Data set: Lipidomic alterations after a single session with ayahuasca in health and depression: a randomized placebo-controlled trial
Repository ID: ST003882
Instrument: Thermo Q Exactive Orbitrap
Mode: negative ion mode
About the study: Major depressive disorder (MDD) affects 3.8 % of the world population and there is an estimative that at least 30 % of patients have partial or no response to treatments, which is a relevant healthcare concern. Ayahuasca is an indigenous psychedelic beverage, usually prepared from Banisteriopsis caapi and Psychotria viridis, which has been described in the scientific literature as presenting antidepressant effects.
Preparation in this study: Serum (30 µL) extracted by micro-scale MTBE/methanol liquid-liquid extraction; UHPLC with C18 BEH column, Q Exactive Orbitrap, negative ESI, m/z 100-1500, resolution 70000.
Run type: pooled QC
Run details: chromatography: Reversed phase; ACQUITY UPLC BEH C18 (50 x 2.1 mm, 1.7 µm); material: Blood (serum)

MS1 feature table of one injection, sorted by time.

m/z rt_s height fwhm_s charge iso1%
363.203 726 4.6e5 59 - -
192.139 726 4.4e5 111 - -
345.228 726 4.3e5 108 - -
227.165 726 5.4e5 98 - -
301.166 726 4.5e5 103 - -
227.202 728 2.8e6 113 - -
255.233 728 1.5e7 121 - -
284.268 728 3.4e6 111 - -
199.170 728 1.9e6 126 - -
337.236 728 1.3e6 122 - -
423.385 728 7.0e5 98 1 32
285.207 728 6.8e5 88 - -
185.155 729 8.8e5 103 - -
327.180 729 8.4e5 109 - -
155.071 729 7.1e5 89 - -
271.228 729 5.8e5 88 - -
381.263 730 4.5e5 64 - -
186.114 731 4.9e5 122 - -
269.212 731 8.7e5 106 - -
475.255 731 4.5e5 64 - -
775.613 732 1.5e6 3 - -
298.157 732 9.6e5 108 - -
659.550 732 7.7e5 109 - -
327.254 732 6.6e5 82 - -
401.218 732 5.7e5 91 - -
227.129 732 4.5e5 91 - -
340.203 733 1.5e6 108 - -
273.135 733 7.9e5 121 - -
299.150 733 6.8e5 106 - -
201.113 734 8.0e5 118 - -
299.186 734 4.9e5 92 - -
379.155 735 6.1e5 99 - -
143.071 736 7.4e5 127 - -
201.077 739 4.7e5 118 - -
199.098 739 6.3e5 121 - -
421.203 740 5.9e5 103 - -
411.348 740 4.5e5 64 - -
217.108 741 6.5e5 103 - -
253.217 741 4.7e5 77 - -
265.148 742 2.3e6 111 - -
325.184 743 1.4e7 117 1 20
311.169 743 1.4e7 119 - -
339.200 743 7.0e6 118 - -
185.118 743 6.0e5 90 - -
207.012 744 1.8e6 124 - -
225.114 744 5.3e5 98 - -
271.119 745 6.2e5 102 - -
313.165 746 9.4e5 111 - -
241.108 746 9.1e5 101 - -
407.187 747 1.1e6 113 - -
405.268 747 6.1e5 88 - -
312.172 748 2.5e6 113 - -
185.028 748 1.7e6 108 - -
239.096 751 1.1e6 86 - -
124.991 752 1.1e7 34 - -
297.153 752 5.6e6 116 - -
137.027 752 5.3e5 20 - -
393.171 752 1.2e6 123 - -
317.161 752 7.7e5 113 - -
331.140 752 6.8e5 93 - -
445.244 752 4.9e5 98 - -
242.176 753 5.1e5 118 - -
259.119 754 4.9e5 114 - -
139.007 756 1.4e6 113 - -
275.150 756 5.1e5 92 - -
212.129 756 4.4e5 90 - -
124.991 757 1.1e7 11 - -
279.039 757 9.0e5 114 - -
112.986 760 4.9e6 125 - -
126.987 760 5.3e5 109 - -
686.569 764 6.6e5 90 - -
497.168 771 4.9e5 42 - -
353.137 771 4.5e5 72 - -
248.080 773 5.3e5 42 - -
211.947 776 1.8e6 15 - -
269.088 778 1.3e6 96 - -
198.908 778 6.1e5 16 - -
204.000 778 6.1e5 42 - -
209.949 778 1.3e7 15 1 11
182.930 778 1.3e6 14 - -
225.927 779 8.3e5 19 - -
184.927 779 5.3e5 15 - -
129.019 780 6.2e5 56 - -
510.329 781 5.9e5 38 - -
195.933 781 1.0e6 32 - -
273.098 782 6.0e5 14 - -
171.889 782 5.2e5 14 - -
124.991 783 8.0e6 10 - -
409.164 783 5.1e5 13 - -
202.997 785 1.0e6 24 - -
365.137 785 4.4e5 104 - -
513.302 786 1.2e6 19 - -
483.310 786 1.1e6 27 1 30
137.027 786 5.2e5 25 - -
591.280 786 5.0e5 14 - -
204.994 786 4.6e5 23 - -
188.035 786 6.2e5 11 - -
173.004 786 5.1e5 15 - -
168.914 787 8.4e5 25 - -
618.299 787 5.2e5 10 1 37
441.263 788 1.0e7 20 1 26
468.282 788 5.8e6 23 1 28
444.262 788 1.2e6 19 - -
115.921 789 1.1e6 80 - -
540.321 789 7.6e5 33 1 40
519.279 790 9.6e5 15 1 32
229.108 790 6.6e5 107 - -
443.260 791 3.7e6 21 - -
158.975 791 1.5e6 72 - -
245.103 791 9.0e5 35 - -
170.911 791 5.8e5 23 - -
465.307 791 1.9e7 24 1 30
353.014 792 1.3e6 20 - -
355.011 792 6.3e5 21 - -
306.026 793 4.5e5 19 - -
116.973 794 2.9e6 25 - -
119.947 794 2.5e6 32 - -
159.066 794 1.1e6 105 - -
118.970 794 1.0e6 24 - -
173.045 794 9.1e5 81 - -
289.129 794 4.6e5 117 - -
356.965 794 2.1e6 21 - -
280.979 794 8.9e5 11 - -
469.029 794 7.4e5 11 - -
143.035 794 6.7e5 14 - -
143.021 794 5.4e5 22 - -
602.974 794 4.3e5 11 - -
438.968 795 1.3e6 17 1 16
137.028 795 7.1e5 12 - -
405.286 795 5.9e5 22 - -
223.020 796 4.7e6 20 1 8
305.023 796 4.0e6 16 - -
219.978 796 3.5e6 53 - -
157.051 796 1.9e6 14 - -
545.016 796 1.7e6 17 - -
362.982 796 9.8e5 13 - -
141.017 796 7.5e7 39 1 4
145.051 796 3.5e6 14 1 10
143.991 796 2.8e6 23 - -
301.981 796 1.3e6 27 - -
227.053 796 7.9e5 13 - -
230.028 796 6.1e5 10 - -
465.987 796 5.9e5 15 - -
520.971 796 5.8e5 17 - -
387.026 797 2.3e6 14 1 14
383.984 797 1.1e6 19 - -
818.592 797 5.0e5 15 - -
358.962 798 7.3e5 21 - -
750.545 798 5.8e5 7 1 41
463.013 799 4.5e6 20 1 17
194.956 799 2.4e6 29 - -
121.944 799 9.3e5 27 - -
627.019 799 7.3e5 14 - -
239.054 799 5.2e5 9 - -
141.011 799 4.7e5 13 - -
318.995 799 5.2e5 11 - -
440.965 799 5.1e5 15 - -
373.011 799 4.9e5 12 - -
274.962 800 1.8e6 26 - -
574.966 800 5.8e5 9 - -
276.959 801 7.5e5 17 - -
366.994 801 2.2e6 14 1 9
451.292 801 1.2e6 17 - -
213.026 801 7.8e5 12 - -
137.027 801 5.9e5 9 - -
254.961 801 4.4e5 16 - -
236.992 802 2.6e6 17 - -
291.008 802 6.6e5 10 - -
434.932 802 5.1e5 13 - -
434.948 802 4.7e5 12 - -
541.973 802 4.5e5 17 - -
192.959 803 7.0e6 39 - -
448.997 803 1.2e6 14 - -
352.929 803 1.1e6 14 - -
400.998 803 9.1e5 18 - -
394.981 803 7.7e5 9 - -
531.000 803 6.3e5 14 - -
127.001 804 3.0e6 19 - -
187.010 804 1.7e6 17 1 13
606.986 804 9.4e5 10 - -
459.970 804 6.9e5 18 - -
232.925 804 5.6e5 16 - -
558.988 804 5.5e5 11 - -
238.990 804 4.9e5 15 - -
284.991 804 2.8e6 15 - -
686.569 804 1.2e6 3 - -
775.613 804 6.9e5 9 - -
478.985 804 5.7e5 15 - -
309.032 804 4.5e5 20 - -
442.980 805 1.6e6 12 1 16
254.949 805 1.1e6 15 - -
237.993 805 5.3e5 13 - -
381.009 806 1.1e7 22 1 12
202.987 806 1.1e7 23 - -
360.977 806 2.7e6 13 1 10
524.983 806 1.4e6 12 - -
344.999 806 1.4e6 9 - -
269.013 806 7.6e5 14 - -
270.926 806 5.8e5 12 - -
682.972 806 5.5e5 8 - -
477.986 806 5.5e5 12 - -
650.952 806 4.9e5 10 - -
283.029 807 6.0e6 24 - -
300.010 807 3.0e6 24 1 18
621.002 807 2.4e6 17 1 21
350.948 807 1.7e6 14 1 12
432.951 807 1.1e6 18 - -
176.981 807 9.4e5 58 - -
302.999 807 7.6e5 20 - -
574.951 807 7.5e5 8 1 50
334.970 807 6.4e5 12 - -
754.937 807 6.1e5 6 - -
514.954 807 6.0e5 19 - -
610.995 807 4.5e5 6 - -
568.948 807 1.0e6 12 1 24
285.026 807 9.5e5 21 - -
703.005 807 9.3e5 18 - -
447.035 807 6.2e5 20 - -
178.978 807 5.4e5 45 - -
552.971 807 4.4e5 5 - -
456.995 808 1.5e7 15 - -
476.985 808 1.7e6 13 - -
365.032 808 1.6e6 20 1 22
377.967 808 9.8e5 13 - -
600.969 808 6.5e5 12 - -
396.983 808 6.1e5 19 - -
656.956 808 4.8e5 12 - -
554.972 808 4.4e5 12 - -
201.026 809 4.0e7 25 1 10
299.006 809 3.2e7 25 - -
538.998 809 6.3e6 15 1 18
599.007 809 1.8e6 12 1 28
378.985 809 1.5e6 16 1 12
460.988 809 6.4e5 15 - -
203.991 809 5.5e5 23 - -
501.026 809 5.1e5 15 1 51
605.024 809 5.1e5 12 1 41
427.002 809 4.3e5 10 - -
374.992 809 3.6e7 18 1 12
359.015 809 1.3e7 13 1 23
614.985 809 5.4e6 12 1 19
220.996 809 5.0e6 26 - -
441.018 809 3.4e6 13 1 26
523.021 809 1.5e6 13 1 30
772.974 809 1.3e6 12 1 31
284.030 809 9.3e5 23 - -
681.010 809 9.0e5 9 - -
778.991 809 8.6e5 12 1 29
379.003 809 6.7e5 9 - -
472.969 809 5.4e5 13 - -
203.983 809 4.5e5 22 - -
217.003 810 2.3e8 27 1 6
532.981 810 6.4e6 14 1 15
517.004 810 3.0e6 12 1 30
696.988 810 2.3e6 12 1 28
457.999 810 2.0e6 16 1 23
314.980 810 5.5e5 16 - -
854.976 810 4.9e5 15 1 39
690.971 811 1.2e6 12 1 24
343.037 811 1.2e6 15 1 30
674.993 811 7.4e5 8 1 29
202.997 811 4.4e5 4 - -
756.996 812 6.3e5 12 1 33
217.012 812 1.2e6 28 - -
519.002 812 5.2e5 10 - -
217.017 812 4.9e5 21 - -
217.014 813 1.4e6 26 - -
216.919 813 6.6e5 18 - -
224.993 813 4.8e5 20 - -
216.916 815 5.0e5 6 - -
217.087 816 5.6e5 23 - -
132.868 819 1.0e6 14 - -
134.865 822 5.9e5 15 - -
254.949 826 8.4e5 7 - -
276.931 826 7.7e5 5 - -
194.928 827 7.4e5 6 - -
200.945 827 5.9e5 7 - -
146.966 828 1.3e7 15 - -
